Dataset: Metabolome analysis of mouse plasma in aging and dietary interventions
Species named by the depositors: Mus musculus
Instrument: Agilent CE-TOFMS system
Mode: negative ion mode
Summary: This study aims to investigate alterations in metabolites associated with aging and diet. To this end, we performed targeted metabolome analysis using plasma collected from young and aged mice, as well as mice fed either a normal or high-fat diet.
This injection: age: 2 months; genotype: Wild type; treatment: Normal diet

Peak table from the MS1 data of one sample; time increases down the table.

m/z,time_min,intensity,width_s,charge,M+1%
120.728,13.60,3.1e3,4,-,-
121.586,13.60,1.7e3,4,-,-
92.147,13.61,9.5e3,6,-,-
60.311,13.62,5.2e3,7,-,-
124.040,13.62,1.9e3,6,-,-
61.500,13.62,1.8e3,7,-,-
58.972,13.65,4.2e3,10,-,-
118.186,13.65,2.1e3,6,-,-
61.199,13.66,2.3e3,5,-,-
194.984,13.66,1.9e3,24,-,-
119.899,13.67,7.7e3,7,-,-
60.320,13.67,5.3e3,6,-,-
58.785,13.67,4.5e3,8,-,-
60.428,13.67,4.3e3,7,-,-
61.272,13.67,2.3e3,11,-,-
121.279,13.67,2.2e3,5,-,-
682.019,13.68,1.8e3,10,-,-
152.059,13.69,2.0e3,38,-,-
60.117,13.70,8.9e3,10,-,-
120.550,13.70,3.9e3,5,-,-
120.664,13.70,3.2e3,4,-,-
59.909,13.71,7.7e3,7,-,-
60.166,13.71,6.8e3,9,-,-
229.012,13.71,5.0e3,3,-,-
94.018,13.71,4.0e3,9,-,-
61.090,13.71,3.2e3,7,-,-
61.628,13.71,1.5e3,9,-,-
119.988,13.72,6.5e3,10,-,-
60.491,13.72,4.1e3,9,-,-
101.026,13.72,2.4e3,3,-,-
73.030,13.74,1.6e3,153,-,-
120.780,13.75,2.9e3,5,-,-
61.455,13.75,1.9e3,5,-,-
58.642,13.76,3.6e3,5,-,-
77.024,13.76,1.7e3,13,-,-
187.039,13.77,7.8e3,15,-,-
710.050,13.77,5.4e3,17,1,26
92.191,13.77,4.2e3,8,-,-
85.029,13.77,1.6e3,11,-,-
89.321,13.78,3.3e3,7,-,-
186.045,13.78,2.5e3,5,-,-
89.519,13.78,2.0e3,5,-,-
118.363,13.78,2.0e3,6,-,-
60.790,13.79,2.7e3,7,-,-
89.475,13.79,2.2e3,5,-,-
91.032,13.80,4.5e3,13,-,-
152.064,13.80,1.6e3,10,-,-
60.184,13.82,6.5e3,10,-,-
92.291,13.82,3.3e3,11,-,-
121.432,13.82,1.8e3,7,-,-
61.208,13.84,2.2e3,4,-,-
58.524,13.85,2.4e3,6,-,-
118.895,13.85,1.6e3,3,-,-
60.207,13.86,6.0e3,5,-,-
120.358,13.86,4.7e3,5,-,-
59.599,13.87,1.6e4,5,-,-
121.471,13.87,1.8e3,3,-,-
119.516,13.88,1.7e4,7,-,-
121.182,13.88,2.3e3,5,-,-
89.552,13.88,1.6e3,5,-,-
135.032,13.89,2.7e3,20,-,-
92.403,13.89,2.4e3,9,-,-
59.896,13.90,8.3e3,9,-,-
194.984,13.91,1.9e3,11,-,-
61.596,13.91,1.5e3,5,-,-
59.761,13.92,1.1e4,6,-,-
124.036,13.94,2.1e3,13,-,-
60.922,13.96,2.5e3,5,-,-
119.479,13.98,1.9e4,5,-,-
58.785,13.99,4.1e3,9,-,-
91.027,13.99,2.1e3,4,-,-
121.503,13.99,1.8e3,7,-,-
120.958,14.00,2.6e3,7,-,-
58.847,14.01,4.1e3,8,-,-
58.722,14.03,4.2e3,7,-,-
121.253,14.03,2.2e3,6,-,-
60.166,14.04,6.9e3,9,-,-
60.936,14.07,2.5e3,5,-,-
61.586,14.07,1.6e3,5,-,-
61.614,14.07,1.6e3,5,-,-
120.173,14.08,7.6e3,28,-,-
61.140,14.08,2.5e3,5,-,-
118.457,14.08,1.9e3,9,-,-
137.043,14.08,1.7e3,5,-,-
120.594,14.09,3.6e3,4,-,-
60.917,14.11,2.5e3,3,-,-
194.984,14.11,2.0e3,13,-,-
118.540,14.11,1.9e3,6,-,-
59.590,14.13,1.7e4,5,-,-
59.878,14.13,8.5e3,5,-,-
118.565,14.13,1.9e3,7,-,-
119.771,14.15,9.4e3,6,-,-
61.678,14.15,1.6e3,4,-,-
92.133,14.17,9.6e3,21,-,-
92.162,14.17,5.5e3,9,-,-
92.191,14.17,4.6e3,11,-,-
77.997,14.17,3.7e3,96,-,-
60.184,14.18,6.7e3,15,-,-
60.166,14.19,6.6e3,5,-,-
61.090,14.19,3.1e3,6,-,-
61.655,14.20,1.5e3,8,-,-
119.504,14.21,1.9e4,6,-,-
118.717,14.21,1.8e3,9,-,-
152.060,14.21,1.7e3,18,-,-
137.048,14.21,1.6e3,19,-,-
58.762,14.23,4.3e3,8,-,-
120.837,14.23,2.8e3,5,-,-
59.950,14.24,7.6e3,10,-,-
124.040,14.24,2.0e3,11,-,-
58.665,14.25,3.9e3,6,-,-
61.263,14.25,2.1e3,7,-,-
124.036,14.25,2.0e3,21,-,-
61.747,14.25,1.6e3,9,-,-
60.202,14.27,6.4e3,8,-,-
60.410,14.28,4.7e3,5,-,-
120.479,14.28,4.1e3,9,-,-
60.963,14.28,2.7e3,7,-,-
121.189,14.28,2.5e3,7,-,-
118.205,14.28,2.0e3,3,-,-
120.173,14.29,7.4e3,7,-,-
61.345,14.29,2.0e3,3,-,-
61.678,14.29,1.6e3,5,-,-
119.937,14.31,7.3e3,3,-,-
59.828,14.33,9.4e3,8,-,-
137.038,14.33,2.1e3,6,-,-
123.990,14.35,2.0e3,11,-,-
89.025,14.36,4.0e3,5,-,-
92.219,14.36,3.9e3,6,-,-
91.035,14.37,1.8e3,16,-,-
92.223,14.38,4.2e3,5,-,-
58.749,14.38,4.0e3,7,-,-
92.263,14.38,3.2e3,9,-,-
62.026,14.38,2.5e3,19,-,-
59.979,14.40,1.4e4,5,-,-
60.383,14.40,4.8e3,7,-,-
58.967,14.40,4.4e3,17,-,-
61.555,14.40,1.9e3,8,-,-
666.025,14.40,1.5e3,150,-,-
58.767,14.41,4.1e3,7,-,-
682.022,14.43,1.6e3,31,-,-
61.710,14.43,1.5e3,5,-,-
60.130,14.44,8.8e3,5,-,-
119.975,14.44,6.6e3,6,-,-
60.329,14.44,4.9e3,7,-,-
137.043,14.44,2.0e3,13,-,-
60.166,14.45,6.8e3,5,-,-
120.881,14.45,2.6e3,4,-,-
60.927,14.45,2.5e3,7,-,-
61.308,14.45,2.2e3,4,-,-
118.590,14.46,1.8e3,5,-,-
120.594,14.47,3.7e3,6,-,-
121.201,14.47,2.4e3,5,-,-
61.272,14.49,2.2e3,4,-,-
61.299,14.49,2.1e3,3,-,-
89.024,14.50,3.7e3,11,-,-
61.108,14.50,3.0e3,8,-,-
115.038,14.50,2.3e3,13,-,-
124.035,14.50,2.0e3,3,-,-
118.857,14.50,1.6e3,4,-,-
119.988,14.52,6.4e3,13,-,-
92.191,14.52,4.4e3,4,-,-
118.375,14.52,2.1e3,5,-,-
121.638,14.52,1.6e3,4,-,-
119.962,14.53,6.9e3,13,-,-
92.162,14.53,5.0e3,4,-,-
61.090,14.53,3.1e3,5,-,-
60.799,14.53,2.8e3,5,-,-
92.481,14.53,1.9e3,7,-,-
121.541,14.53,1.6e3,4,-,-
59.983,14.54,1.4e4,16,-,-
92.133,14.54,9.8e3,7,-,-
60.736,14.54,3.2e3,6,-,-
118.933,14.55,1.9e3,5,-,-
123.993,14.55,1.9e3,16,-,-
58.972,14.56,4.4e3,5,-,-
121.330,14.56,2.1e3,5,-,-
119.479,14.57,1.9e4,11,-,-
61.317,14.57,2.1e3,7,-,-
152.059,14.59,1.8e3,30,-,-
120.933,14.60,2.5e3,3,-,-
61.172,14.60,2.5e3,4,-,-
94.991,14.60,1.7e3,47,-,-
120.524,14.62,3.9e3,6,-,-
682.019,14.62,1.7e3,4,-,-
60.093,14.63,1.0e4,64,-,-
119.860,14.63,8.3e3,5,-,-
60.618,14.63,3.5e3,9,-,-
60.940,14.63,2.7e3,5,-,-
123.990,14.63,1.8e3,9,-,-
106.020,14.63,1.7e3,3,-,-
60.184,14.64,6.5e3,11,-,-
121.483,14.64,1.7e3,5,-,-
60.311,14.65,5.3e3,6,-,-
120.849,14.65,2.8e3,6,-,-
134.044,14.65,2.6e3,110,-,-
60.704,14.66,3.2e3,5,-,-
121.553,14.66,2.0e3,5,-,-
144.991,14.66,1.9e3,9,-,-
61.692,14.66,1.5e3,3,-,-
59.923,14.68,7.7e3,5,-,-
60.338,14.68,5.0e3,14,-,-
58.785,14.68,4.2e3,3,-,-
58.722,14.69,4.4e3,5,-,-
61.573,14.69,1.8e3,4,-,-
106.025,14.70,1.9e3,4,-,-
58.536,14.72,2.8e3,5,-,-
61.090,14.73,3.4e3,7,-,-
60.166,14.75,7.0e3,8,-,-
60.519,14.75,4.0e3,7,-,-
120.843,14.75,2.7e3,6,-,-
92.336,14.75,2.7e3,6,-,-
155.004,14.75,1.9e3,60,-,-
194.989,14.76,1.9e3,9,-,-
61.710,14.77,1.6e3,4,-,-
60.799,14.78,2.9e3,5,-,-
682.022,14.79,1.7e3,7,-,-
118.870,14.79,1.6e3,5,-,-
121.676,14.79,1.6e3,3,-,-
120.626,14.82,3.3e3,5,-,-
123.989,14.82,1.7e3,5,-,-
61.236,14.83,2.2e3,4,-,-
194.984,14.84,2.0e3,23,-,-
61.655,14.84,1.5e3,11,-,-
123.994,14.86,1.8e3,5,-,-
106.021,14.86,1.6e3,13,-,-
60.338,14.87,5.2e3,7,-,-
59.941,14.89,7.6e3,6,-,-
120.498,14.89,4.2e3,4,-,-
120.850,14.89,2.8e3,4,-,-
134.047,14.89,2.5e3,7,-,-
92.391,14.89,2.5e3,6,-,-
91.035,14.89,2.0e3,24,-,-
77.024,14.89,1.9e3,3,-,-
118.984,14.89,1.7e3,6,-,-
60.311,14.90,5.1e3,5,-,-
58.683,14.90,4.0e3,5,-,-
58.749,14.92,4.2e3,7,-,-
61.245,14.92,2.2e3,3,-,-
60.519,14.94,3.8e3,3,-,-
124.039,14.94,2.1e3,3,-,-
119.936,14.95,7.5e3,4,-,-
61.427,14.95,1.9e3,5,-,-
118.489,14.95,1.8e3,4,-,-
59.959,14.96,7.3e3,4,-,-
61.399,14.96,1.9e3,4,-,-
60.899,14.97,2.6e3,5,-,-
61.418,14.97,1.9e3,5,-,-
118.515,14.97,1.8e3,3,-,-
121.535,14.97,1.7e3,8,-,-
92.292,14.98,3.3e3,5,-,-
58.482,14.99,2.1e3,4,-,-
682.020,14.99,1.8e3,11,-,-
118.907,14.99,1.6e3,5,-,-
137.048,15.00,2.3e3,27,-,-
118.933,15.00,1.7e3,3,-,-
118.451,15.02,1.9e3,7,-,-
60.998,15.04,1.9e4,9,-,-
60.121,15.04,8.5e3,3,-,-
60.148,15.04,7.0e3,4,-,-
137.044,15.04,1.7e3,5,-,-
60.722,15.05,3.0e3,8,-,-
103.040,15.05,2.7e3,17,-,-
60.954,15.05,2.6e3,8,-,-
121.330,15.06,2.1e3,7,-,-
61.445,15.06,1.9e3,7,-,-
60.827,15.07,2.8e3,9,-,-
122.042,15.07,2.6e3,7,-,-
121.304,15.07,2.0e3,5,-,-
106.025,15.07,2.0e3,9,-,-
61.509,15.07,1.8e3,5,-,-
121.599,15.07,1.8e3,9,-,-
60.129,15.08,9.0e3,4,-,-
60.166,15.08,7.0e3,22,-,-
121.253,15.08,2.3e3,5,-,-
118.413,15.08,2.2e3,8,-,-
92.218,15.09,4.4e3,7,-,-
58.638,15.09,3.8e3,5,-,-
60.302,15.11,5.5e3,5,-,-
121.285,15.11,2.2e3,5,-,-
120.274,15.12,5.8e3,3,-,-
120.575,15.12,3.6e3,6,-,-
121.554,15.12,1.7e3,4,-,-
118.964,15.13,1.8e3,9,-,-
120.210,15.14,7.2e3,5,-,-
61.309,15.15,2.2e3,10,-,-
124.035,15.15,1.9e3,7,-,-
59.983,15.17,1.5e4,30,-,-
92.191,15.17,4.2e3,9,-,-
61.181,15.18,2.5e3,7,-,-
94.992,15.18,1.7e3,35,-,-
119.479,15.19,2.0e4,11,-,-
61.336,15.19,2.1e3,6,-,-
682.025,15.19,1.7e3,16,-,-
59.541,15.21,1.9e4,5,-,-
120.632,15.21,3.3e3,6,-,-
120.837,15.22,2.9e3,5,-,-
120.952,15.22,2.6e3,7,-,-
60.184,15.24,6.9e3,16,-,-
92.370,15.24,2.7e3,8,-,-
150.044,15.24,1.7e3,17,-,-
92.593,15.24,1.6e3,8,-,-
119.732,15.25,1.1e4,5,-,-
60.682,15.26,3.3e3,9,-,-
194.984,15.26,2.1e3,9,-,-
60.836,15.27,3.0e3,6,-,-
129.053,15.28,5.1e3,9,-,-
60.799,15.28,3.0e3,12,-,-
144.996,15.28,1.8e3,4,-,-
59.905,15.29,8.3e3,7,-,-
106.021,15.29,2.0e3,12,-,-
194.989,15.31,1.9e3,17,-,-
77.996,15.32,3.6e3,263,-,-
120.645,15.32,3.3e3,6,-,-
61.140,15.32,2.5e3,7,-,-
61.655,15.32,1.7e3,7,-,-
118.812,15.32,1.6e3,4,-,-
128.036,15.33,5.0e3,10,-,-
61.404,15.33,1.9e3,7,-,-
60.673,15.34,3.2e3,5,-,-
61.113,15.35,2.6e3,6,-,-
131.036,15.35,1.6e3,9,-,-
61.596,15.35,1.6e3,4,-,-
119.562,15.36,1.7e4,7,-,-
59.983,15.36,1.5e4,14,-,-
92.133,15.36,1.0e4,21,-,-
60.207,15.36,6.2e3,5,-,-
92.191,15.36,4.4e3,15,-,-
94.015,15.36,4.3e3,146,-,-
92.247,15.36,3.4e3,5,-,-
134.047,15.36,2.2e3,7,-,-
92.548,15.37,1.7e3,5,-,-
61.801,15.37,1.6e3,7,-,-
212.002,15.38,7.2e3,11,1,14
60.591,15.38,3.5e3,9,-,-
106.021,15.38,1.9e3,13,-,-
144.996,15.38,1.6e3,11,-,-
118.933,15.39,1.7e3,7,-,-
58.696,15.41,3.9e3,6,-,-
60.437,15.42,4.5e3,5,-,-
121.612,15.42,1.7e3,7,-,-
164.051,15.42,1.7e3,6,-,-
59.603,15.43,1.6e4,3,-,-
60.496,15.43,4.0e3,7,-,-
134.047,15.43,2.2e3,7,-,-
120.690,15.44,3.3e3,5,-,-
120.651,15.44,3.2e3,3,-,-
94.992,15.44,1.5e3,14,-,-
92.219,15.45,4.0e3,9,-,-
58.562,15.45,3.5e3,4,-,-
60.781,15.45,3.0e3,5,-,-
59.632,15.46,1.5e4,7,-,-
92.162,15.47,5.3e3,13,-,-
89.024,15.48,2.0e3,21,-,-
122.042,15.49,2.9e3,11,-,-
118.261,15.49,2.2e3,11,-,-
118.401,15.49,2.0e3,4,-,-
60.519,15.51,4.0e3,5,-,-
58.785,15.52,4.2e3,3,-,-
58.883,15.52,4.0e3,7,-,-
91.035,15.52,2.1e3,4,-,-
121.432,15.52,1.9e3,6,-,-
60.306,15.53,5.2e3,5,-,-
92.224,15.54,3.8e3,7,-,-
124.031,15.54,1.8e3,7,-,-
61.710,15.54,1.6e3,5,-,-
118.224,15.55,2.1e3,8,-,-
61.669,15.55,1.6e3,7,-,-
61.381,15.56,1.9e3,9,-,-
59.983,15.58,1.5e4,4,-,-
120.173,15.60,7.9e3,5,-,-
58.536,15.60,2.6e3,9,-,-
118.692,15.60,1.9e3,5,-,-
58.861,15.61,4.1e3,6,-,-
121.278,15.61,2.2e3,4,-,-
118.717,15.61,1.8e3,7,-,-
59.860,15.62,9.0e3,5,-,-
60.609,15.62,3.5e3,5,-,-
60.650,15.62,3.4e3,5,-,-
61.527,15.62,1.8e3,4,-,-
59.979,15.63,1.5e4,7,-,-
59.950,15.63,7.5e3,4,-,-
58.941,15.63,4.8e3,9,-,-
120.638,15.63,3.4e3,7,-,-
60.184,15.64,6.8e3,9,-,-
144.996,15.64,1.9e3,18,-,-
682.022,15.64,1.7e3,29,-,-
121.739,15.64,1.6e3,7,-,-
61.719,15.64,1.5e3,5,-,-
77.023,15.66,2.2e3,9,-,-
120.511,15.67,4.0e3,4,-,-
61.135,15.67,2.9e3,7,-,-
61.244,15.67,2.3e3,9,-,-
58.838,15.68,4.2e3,14,-,-
60.763,15.68,3.2e3,6,-,-
118.097,15.68,1.9e3,3,-,-
59.887,15.70,8.5e3,11,-,-
135.028,15.70,6.8e3,6,-,-
62.032,15.70,2.6e3,4,-,-
121.227,15.70,2.3e3,5,-,-
59.567,15.71,1.9e4,3,-,-
